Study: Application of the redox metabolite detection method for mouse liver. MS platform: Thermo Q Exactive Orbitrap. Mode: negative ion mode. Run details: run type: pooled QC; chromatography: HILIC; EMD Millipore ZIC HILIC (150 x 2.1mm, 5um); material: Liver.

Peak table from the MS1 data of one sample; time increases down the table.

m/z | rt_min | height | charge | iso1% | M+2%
173.046 | 14.33 | 1.6e4 | - | - | -
168.013 | 14.33 | 1.6e4 | - | - | -
251.165 | 14.36 | 1.9e4 | - | - | -
181.087 | 14.36 | 1.7e4 | - | - | -
94.030 | 14.36 | 1.6e4 | - | - | -
334.897 | 14.38 | 4.7e4 | - | - | -
137.967 | 14.38 | 2.6e4 | - | - | -
141.020 | 14.38 | 2.0e4 | - | - | -
192.920 | 14.38 | 1.6e4 | - | - | -
110.025 | 14.41 | 1.4e5 | - | - | -
266.152 | 14.41 | 1.8e4 | - | - | -
139.040 | 14.41 | 1.6e4 | - | - | -
166.015 | 14.43 | 1.9e4 | - | - | -
260.929 | 14.46 | 1.7e4 | - | - | -
280.905 | 14.48 | 3.1e4 | - | - | -
178.977 | 14.48 | 2.3e4 | - | - | -
83.014 | 14.48 | 2.1e4 | - | - | -
268.924 | 14.48 | 1.9e4 | - | - | -
288.895 | 14.48 | 1.8e4 | - | - | -
183.139 | 14.48 | 1.8e4 | - | - | -
90.028 | 14.48 | 1.7e4 | - | - | -
197.958 | 14.48 | 1.6e4 | - | - | -
272.883 | 14.51 | 4.4e4 | - | - | -
238.889 | 14.51 | 3.6e4 | - | - | -
100.040 | 14.51 | 3.1e4 | - | - | -
234.933 | 14.51 | 2.0e4 | - | - | -
227.165 | 14.51 | 1.6e4 | - | - | -
93.018 | 14.53 | 2.2e4 | - | - | -
192.103 | 14.53 | 2.1e4 | - | - | -
175.025 | 14.56 | 1.2e5 | - | - | -
306.986 | 14.56 | 3.9e4 | - | - | -
288.887 | 14.56 | 3.0e4 | - | - | -
140.035 | 14.56 | 2.0e4 | - | - | -
173.118 | 14.56 | 2.0e4 | - | - | -
167.071 | 14.56 | 1.7e4 | - | - | -
162.960 | 14.58 | 1.2e5 | - | - | -
244.906 | 14.58 | 5.2e4 | - | - | -
144.976 | 14.58 | 2.6e4 | - | - | -
158.976 | 14.58 | 1.6e4 | - | - | -
96.977 | 14.61 | 6.0e4 | - | - | -
395.969 | 14.61 | 5.5e4 | - | - | -
125.024 | 14.61 | 2.7e4 | - | - | -
139.077 | 14.61 | 2.3e4 | - | - | -
164.036 | 14.61 | 1.7e4 | - | - | -
294.904 | 14.63 | 5.7e4 | - | - | -
185.118 | 14.66 | 3.6e4 | - | - | -
207.139 | 14.66 | 2.5e4 | - | - | -
125.097 | 14.66 | 2.3e4 | - | - | -
126.020 | 14.66 | 1.9e4 | - | - | -
298.047 | 14.66 | 1.8e4 | - | - | -
96.960 | 14.66 | 1.7e4 | - | - | -
97.030 | 14.66 | 1.7e4 | - | - | -
118.009 | 14.66 | 1.6e4 | - | - | -
149.010 | 14.68 | 1.8e4 | - | - | -
191.108 | 14.68 | 1.6e4 | - | - | -
119.050 | 14.71 | 1.8e4 | - | - | -
94.993 | 14.73 | 1.4e5 | - | - | -
157.051 | 14.73 | 2.7e4 | - | - | -
93.019 | 14.73 | 2.2e4 | - | - | -
150.938 | 14.73 | 1.9e4 | - | - | -
168.949 | 14.73 | 1.9e4 | - | - | -
291.160 | 14.73 | 1.6e4 | - | - | -
122.968 | 14.76 | 1.3e5 | - | - | -
246.930 | 14.76 | 5.9e4 | - | - | -
255.901 | 14.76 | 2.9e4 | - | - | -
221.182 | 14.76 | 2.0e4 | - | - | -
308.883 | 14.76 | 2.0e4 | - | - | -
352.895 | 14.76 | 1.7e4 | - | - | -
206.163 | 14.76 | 1.6e4 | - | - | -
96.978 | 14.78 | 5.8e4 | - | - | -
173.046 | 14.78 | 1.8e4 | - | - | -
235.905 | 14.81 | 2.7e4 | - | - | -
262.908 | 14.83 | 1.3e5 | - | - | -
118.918 | 14.83 | 2.9e4 | - | - | -
410.960 | 14.83 | 2.7e4 | - | - | -
108.046 | 14.83 | 2.3e4 | - | - | -
236.174 | 14.83 | 1.8e4 | - | - | -
127.004 | 14.83 | 1.7e4 | - | - | -
127.015 | 14.83 | 1.7e4 | - | - | -
164.035 | 14.86 | 2.0e4 | - | - | -
94.030 | 14.86 | 1.8e4 | - | - | -
168.961 | 14.86 | 1.8e4 | - | - | -
96.977 | 14.88 | 5.6e4 | - | - | -
201.113 | 14.88 | 2.8e4 | - | - | -
241.145 | 14.88 | 2.8e4 | - | - | -
187.061 | 14.88 | 2.4e4 | - | - | -
221.118 | 14.88 | 2.2e4 | - | - | -
201.077 | 14.88 | 2.0e4 | - | - | -
166.041 | 14.88 | 1.9e4 | - | - | -
123.009 | 14.88 | 1.7e4 | - | - | -
213.150 | 14.91 | 2.2e4 | - | - | -
179.989 | 14.91 | 1.6e4 | - | - | -
306.985 | 14.93 | 4.6e4 | - | - | -
166.015 | 14.93 | 2.8e4 | - | - | -
254.015 | 14.93 | 2.7e4 | - | - | -
86.025 | 14.93 | 1.9e4 | - | - | -
167.108 | 14.93 | 1.6e4 | - | - | -
134.047 | 14.96 | 3.6e4 | - | - | -
288.887 | 14.96 | 3.3e4 | - | - | -
190.919 | 14.96 | 3.3e4 | - | - | -
116.072 | 14.96 | 2.0e4 | - | - | -
118.942 | 14.96 | 2.0e4 | - | - | -
139.040 | 14.96 | 1.8e4 | - | - | -
139.015 | 14.99 | 2.1e4 | - | - | -
257.982 | 14.99 | 2.1e4 | - | - | -
278.882 | 14.99 | 1.8e4 | - | - | -
350.870 | 15.00 | 2.1e4 | - | - | -
130.051 | 15.04 | 2.2e4 | - | - | -
93.019 | 15.04 | 2.1e4 | - | - | -
138.942 | 15.06 | 2.2e4 | - | - | -
191.020 | 15.06 | 2.1e4 | - | - | -
123.045 | 15.06 | 2.0e4 | - | - | -
410.837 | 15.06 | 1.6e4 | - | - | -
96.960 | 15.09 | 2.2e4 | - | - | -
161.036 | 15.11 | 1.7e4 | - | - | -
242.221 | 15.14 | 2.2e4 | - | - | -
123.009 | 15.14 | 1.8e4 | - | - | -
113.036 | 15.14 | 1.8e4 | - | - | -
225.186 | 15.14 | 1.7e4 | - | - | -
366.941 | 15.14 | 1.6e4 | - | - | -
163.113 | 15.16 | 2.7e4 | - | - | -
168.961 | 15.16 | 2.2e4 | - | - | -
112.999 | 15.19 | 2.4e4 | - | - | -
346.878 | 15.19 | 2.0e4 | - | - | -
134.973 | 15.19 | 1.7e4 | - | - | -
431.030 | 15.19 | 1.7e4 | - | - | -
298.047 | 15.19 | 1.6e4 | - | - | -
134.047 | 15.21 | 3.1e4 | - | - | -
223.134 | 15.21 | 2.6e4 | - | - | -
166.958 | 15.21 | 2.4e4 | - | - | -
211.134 | 15.21 | 2.4e4 | - | - | -
316.894 | 15.21 | 1.8e4 | - | - | -
151.051 | 15.21 | 1.6e4 | - | - | -
233.191 | 15.24 | 2.0e4 | - | - | -
86.025 | 15.24 | 2.0e4 | - | - | -
96.977 | 15.26 | 5.7e4 | - | - | -
232.925 | 15.26 | 5.4e4 | - | - | -
364.991 | 15.26 | 3.5e4 | - | - | -
235.954 | 15.26 | 3.2e4 | - | - | -
172.917 | 15.26 | 2.3e4 | - | - | -
191.020 | 15.26 | 2.1e4 | - | - | -
176.942 | 15.26 | 1.9e4 | - | - | -
291.895 | 15.26 | 1.8e4 | - | - | -
247.912 | 15.26 | 1.6e4 | - | - | -
221.182 | 15.29 | 2.5e4 | - | - | -
183.139 | 15.29 | 1.8e4 | - | - | -
153.056 | 15.29 | 1.7e4 | - | - | -
428.827 | 15.29 | 1.6e4 | - | - | -
276.901 | 15.31 | 1.9e4 | - | - | -
162.020 | 15.31 | 1.6e4 | - | - | -
227.071 | 15.34 | 3.6e4 | - | - | -
164.939 | 15.34 | 2.1e4 | - | - | -
74.025 | 15.34 | 1.6e4 | - | - | -
143.071 | 15.36 | 8.4e4 | - | - | -
142.051 | 15.36 | 2.0e4 | - | - | -
114.056 | 15.36 | 1.8e4 | - | - | -
134.047 | 15.39 | 3.7e4 | - | - | -
123.056 | 15.39 | 2.6e4 | - | - | -
268.924 | 15.39 | 2.1e4 | - | - | -
392.864 | 15.39 | 2.0e4 | - | - | -
113.036 | 15.39 | 1.7e4 | - | - | -
141.019 | 15.39 | 1.7e4 | - | - | -
163.004 | 15.39 | 1.6e4 | - | - | -
179.989 | 15.41 | 1.7e4 | - | - | -
127.004 | 15.44 | 1.8e4 | - | - | -
149.010 | 15.44 | 1.7e4 | - | - | -
121.066 | 15.44 | 1.6e4 | - | - | -
234.158 | 15.46 | 3.1e4 | - | - | -
255.901 | 15.46 | 2.0e4 | - | - | -
75.009 | 15.49 | 5.2e4 | - | - | -
134.047 | 15.49 | 2.7e4 | - | - | -
169.098 | 15.49 | 2.2e4 | - | - | -
134.973 | 15.49 | 1.9e4 | - | - | -
234.945 | 15.49 | 1.7e4 | - | - | -
360.889 | 15.49 | 1.6e4 | - | - | -
101.024 | 15.51 | 9.6e4 | - | - | -
133.066 | 15.51 | 2.8e4 | - | - | -
162.093 | 15.51 | 2.1e4 | - | - | -
312.902 | 15.51 | 2.0e4 | - | - | -
123.009 | 15.51 | 1.9e4 | - | - | -
112.999 | 15.51 | 1.8e4 | - | - | -
207.139 | 15.51 | 1.8e4 | - | - | -
113.036 | 15.51 | 1.7e4 | - | - | -
197.958 | 15.51 | 1.6e4 | - | - | -
416.947 | 15.51 | 1.6e4 | - | - | -
97.030 | 15.54 | 2.3e4 | - | - | -
108.046 | 15.54 | 2.0e4 | - | - | -
221.118 | 15.54 | 1.9e4 | - | - | -
306.985 | 15.56 | 7.9e4 | - | - | -
364.991 | 15.56 | 6.4e4 | - | - | -
295.885 | 15.56 | 4.6e4 | - | - | -
257.982 | 15.56 | 3.3e4 | - | - | -
191.020 | 15.56 | 2.9e4 | - | - | -
180.989 | 15.56 | 2.7e4 | - | - | -
254.015 | 15.56 | 2.5e4 | - | - | -
183.139 | 15.56 | 2.0e4 | - | - | -
116.072 | 15.56 | 1.9e4 | - | - | -
201.077 | 15.56 | 1.9e4 | - | - | -
197.082 | 15.56 | 1.8e4 | - | - | -
142.051 | 15.56 | 1.7e4 | - | - | -
173.118 | 15.59 | 2.9e4 | - | - | -
166.051 | 15.61 | 1.6e4 | - | - | -
140.035 | 15.64 | 2.0e4 | - | - | -
96.985 | 15.64 | 1.7e4 | - | - | -
96.977 | 15.69 | 5.5e4 | - | - | -
328.888 | 15.69 | 1.7e4 | - | - | -
235.905 | 15.71 | 2.0e4 | - | - | -
119.050 | 15.71 | 1.9e4 | - | - | -
197.155 | 15.71 | 1.9e4 | - | - | -
414.846 | 15.71 | 1.7e4 | - | - | -
176.942 | 15.74 | 1.8e4 | - | - | -
141.019 | 15.74 | 1.7e4 | - | - | -
111.009 | 15.76 | 5.9e4 | - | - | -
220.147 | 15.76 | 3.8e4 | - | - | -
388.854 | 15.76 | 1.7e4 | - | - | -
125.061 | 15.79 | 3.0e4 | - | - | -
141.056 | 15.79 | 2.2e4 | - | - | -
187.061 | 15.79 | 2.2e4 | - | - | -
197.097 | 15.79 | 1.7e4 | - | - | -
138.942 | 15.79 | 1.7e4 | - | - | -
278.881 | 15.79 | 1.6e4 | - | - | -
116.035 | 15.81 | 2.5e4 | - | - | -
172.917 | 15.81 | 2.2e4 | - | - | -
130.051 | 15.81 | 2.1e4 | - | - | -
153.056 | 15.81 | 1.6e4 | - | - | -
130.087 | 15.81 | 1.6e4 | - | - | -
96.009 | 15.84 | 2.7e4 | - | - | -
220.936 | 15.84 | 2.5e4 | - | - | -
86.025 | 15.84 | 2.1e4 | - | - | -
126.020 | 15.84 | 2.1e4 | - | - | -
135.945 | 15.89 | 3.7e4 | - | - | -
117.929 | 15.89 | 3.6e4 | - | - | -
134.047 | 15.89 | 3.4e4 | - | - | -
139.015 | 15.89 | 2.5e4 | - | - | -
96.978 | 15.92 | 4.9e4 | - | - | -
199.134 | 15.92 | 2.6e4 | - | - | -
223.077 | 15.92 | 2.4e4 | - | - | -
414.846 | 15.92 | 1.9e4 | - | - | -
123.902 | 15.92 | 1.8e4 | - | - | -
262.153 | 15.92 | 1.8e4 | - | - | -
140.035 | 15.94 | 2.3e4 | - | - | -
191.020 | 15.94 | 2.0e4 | - | - | -
254.221 | 15.94 | 1.7e4 | - | - | -
94.030 | 15.94 | 1.7e4 | - | - | -
92.025 | 15.97 | 2.1e4 | - | - | -
280.207 | 15.97 | 1.9e4 | - | - | -
235.954 | 15.99 | 2.9e4 | - | - | -
188.955 | 15.99 | 2.5e4 | - | - | -
255.901 | 15.99 | 2.1e4 | - | - | -
130.087 | 15.99 | 2.0e4 | - | - | -
173.118 | 15.99 | 2.0e4 | - | - | -
149.010 | 15.99 | 1.9e4 | - | - | -
123.045 | 15.99 | 1.9e4 | - | - | -
164.939 | 15.99 | 1.9e4 | - | - | -
167.108 | 15.99 | 1.6e4 | - | - | -
355.188 | 15.99 | 1.6e4 | - | - | -
116.035 | 16.02 | 2.5e4 | - | - | -
163.077 | 16.02 | 2.4e4 | - | - | -
142.051 | 16.02 | 1.7e4 | - | - | -
197.155 | 16.02 | 1.6e4 | - | - | -
207.139 | 16.02 | 1.6e4 | - | - | -
145.087 | 16.04 | 2.4e4 | - | - | -
166.041 | 16.04 | 1.8e4 | - | - | -
291.160 | 16.04 | 1.6e4 | - | - | -
163.040 | 16.09 | 2.3e4 | - | - | -
96.960 | 16.09 | 1.7e4 | - | - | -
125.097 | 16.14 | 2.1e4 | - | - | -
113.036 | 16.14 | 1.7e4 | - | - | -
159.103 | 16.17 | 2.7e4 | - | - | -
344.854 | 16.17 | 2.5e4 | - | - | -
162.093 | 16.17 | 2.0e4 | - | - | -
322.862 | 16.17 | 1.9e4 | - | - | -
183.139 | 16.17 | 1.9e4 | - | - | -
212.075 | 16.17 | 1.8e4 | - | - | -
268.924 | 16.17 | 1.8e4 | - | - | -
178.977 | 16.17 | 1.6e4 | - | - | -
306.985 | 16.19 | 2.7e4 | - | - | -
195.906 | 16.19 | 3.9e4 | - | - | -
364.991 | 16.19 | 3.8e4 | - | - | -
134.986 | 16.19 | 2.0e4 | - | - | -
179.056 | 16.19 | 2.0e4 | - | - | -
83.014 | 16.19 | 1.8e4 | - | - | -
134.973 | 16.19 | 1.7e4 | - | - | -
235.905 | 16.22 | 2.1e4 | - | - | -
232.937 | 16.24 | 2.1e4 | - | - | -
119.050 | 16.24 | 1.7e4 | - | - | -
213.150 | 16.24 | 1.6e4 | - | - | -
227.129 | 16.27 | 1.7e4 | - | - | -
395.969 | 16.29 | 7.5e4 | - | - | -
96.977 | 16.29 | 6.0e4 | - | - | -
306.985 | 16.29 | 4.7e4 | - | - | -
396.961 | 16.29 | 4.6e4 | - | - | -
137.967 | 16.29 | 2.5e4 | - | - | -
138.942 | 16.29 | 2.1e4 | - | - | -
234.933 | 16.29 | 1.7e4 | - | - | -
168.013 | 16.32 | 2.1e4 | - | - | -
169.098 | 16.32 | 1.7e4 | - | - | -
221.182 | 16.34 | 2.3e4 | - | - | -
125.061 | 16.37 | 2.5e4 | - | - | -
167.108 | 16.37 | 2.3e4 | - | - | -
123.045 | 16.37 | 1.8e4 | - | - | -
162.960 | 16.39 | 1.3e5 | - | - | -
190.919 | 16.39 | 2.6e4 | - | - | -
166.015 | 16.39 | 2.1e4 | - | - | -
125.097 | 16.39 | 2.0e4 | - | - | -
221.118 | 16.39 | 1.9e4 | - | - | -
188.955 | 16.39 | 1.8e4 | - | - | -
298.047 | 16.39 | 1.6e4 | - | - | -
272.883 | 16.42 | 4.4e4 | - | - | -
191.129 | 16.42 | 1.7e4 | - | - | -
118.918 | 16.42 | 1.7e4 | - | - | -
96.985 | 16.42 | 1.6e4 | - | - | -
254.221 | 16.42 | 1.6e4 | - | - | -
234.945 | 16.44 | 2.9e4 | - | - | -
306.897 | 16.44 | 2.5e4 | - | - | -
235.905 | 16.44 | 1.9e4 | - | - | -
328.888 | 16.44 | 1.7e4 | - | - | -
96.960 | 16.44 | 1.6e4 | - | - | -
105.056 | 16.47 | 2.5e4 | - | - | -
179.056 | 16.47 | 2.1e4 | - | - | -
149.061 | 16.47 | 2.1e4 | - | - | -
332.897 | 16.49 | 3.2e4 | - | - | -
130.051 | 16.49 | 1.9e4 | - | - | -
306.985 | 16.52 | 7.0e4 | - | - | -
364.991 | 16.52 | 6.1e4 | - | - | -
257.981 | 16.52 | 3.4e4 | - | - | -
191.020 | 16.52 | 2.7e4 | - | - | -
315.886 | 16.52 | 1.6e4 | - | - | -
134.047 | 16.54 | 3.4e4 | - | - | -
93.019 | 16.54 | 2.1e4 | - | - | -
116.072 | 16.54 | 2.1e4 | - | - | -
173.118 | 16.54 | 1.9e4 | - | - | -
255.901 | 16.54 | 1.7e4 | - | - | -
87.045 | 16.57 | 1.4e5 | - | - | -
86.025 | 16.57 | 2.2e4 | - | - | -
93.035 | 16.59 | 1.3e5 | - | - | -
163.040 | 16.59 | 2.2e4 | - | - | -
74.025 | 16.59 | 1.7e4 | - | - | -
355.878 | 16.59 | 1.6e4 | - | - | -
139.077 | 16.62 | 2.3e4 | - | - | -
109.030 | 16.62 | 1.7e4 | - | - | -
251.165 | 16.62 | 1.6e4 | - | - | -
134.047 | 16.64 | 2.9e4 | - | - | -
112.999 | 16.64 | 2.8e4 | - | - | -
212.075 | 16.64 | 2.3e4 | - | - | -
362.855 | 16.64 | 2.2e4 | - | - | -
223.134 | 16.64 | 2.1e4 | - | - | -
298.914 | 16.64 | 2.1e4 | - | - | -
207.139 | 16.64 | 1.9e4 | - | - | -
300.904 | 16.64 | 1.6e4 | - | - | -
414.846 | 16.67 | 1.9e4 | - | - | -
83.014 | 16.67 | 1.8e4 | - | - | -
330.922 | 16.67 | 1.7e4 | - | - | -
162.093 | 16.69 | 2.2e4 | - | - | -
388.854 | 16.69 | 1.7e4 | - | - | -
96.977 | 16.72 | 6.4e4 | - | - | -
162.983 | 16.72 | 1.7e4 | - | - | -
153.031 | 16.72 | 1.6e4 | - | - | -
221.182 | 16.75 | 2.2e4 | - | - | -
145.087 | 16.75 | 2.1e4 | - | - | -
101.024 | 16.77 | 8.0e4 | - | - | -
168.013 | 16.77 | 1.9e4 | - | - | -
158.976 | 16.80 | 1.8e4 | - | - | -
123.045 | 16.80 | 1.7e4 | - | - | -
395.969 | 16.81 | 7.7e4 | - | - | -
364.992 | 16.82 | 3.5e4 | - | - | -
196.936 | 16.82 | 2.9e4 | - | - | -
220.936 | 16.82 | 2.6e4 | - | - | -
191.129 | 16.82 | 1.7e4 | - | - | -
235.954 | 16.85 | 2.8e4 | - | - | -
199.000 | 16.85 | 2.3e4 | - | - | -
167.071 | 16.85 | 1.8e4 | - | - | -
188.955 | 16.85 | 1.6e4 | - | - | -
134.047 | 16.87 | 2.7e4 | - | - | -
164.940 | 16.90 | 2.3e4 | - | - | -
126.020 | 16.90 | 2.2e4 | - | - | -
140.035 | 16.90 | 1.9e4 | - | - | -
235.905 | 16.90 | 1.9e4 | - | - | -
165.031 | 16.90 | 1.8e4 | - | - | -
179.056 | 16.90 | 1.8e4 | - | - | -
145.014 | 16.95 | 2.6e4 | - | - | -
257.981 | 16.95 | 1.9e4 | - | - | -
382.866 | 16.95 | 1.6e4 | - | - | -
130.051 | 16.97 | 1.8e4 | - | - | -
142.051 | 16.97 | 1.8e4 | - | - | -
416.947 | 16.97 | 1.6e4 | - | - | -
213.143 | 17.00 | 2.4e4 | - | - | -
139.077 | 17.00 | 1.7e4 | - | - | -
93.019 | 17.02 | 2.2e4 | - | - | -
314.886 | 17.05 | 8.1e4 | - | - | -
224.083 | 17.05 | 4.4e4 | - | - | -
288.895 | 17.05 | 2.7e4 | - | - | -
225.186 | 17.05 | 1.8e4 | - | - | -
138.942 | 17.05 | 1.7e4 | - | - | -
166.041 | 17.05 | 1.6e4 | - | - | -
145.014 | 17.07 | 5.7e4 | - | - | -
396.961 | 17.07 | 4.9e4 | - | - | -
306.985 | 17.07 | 4.7e4 | - | - | -
364.991 | 17.07 | 3.8e4 | - | - | -
124.007 | 17.07 | 3.5e4 | - | - | -
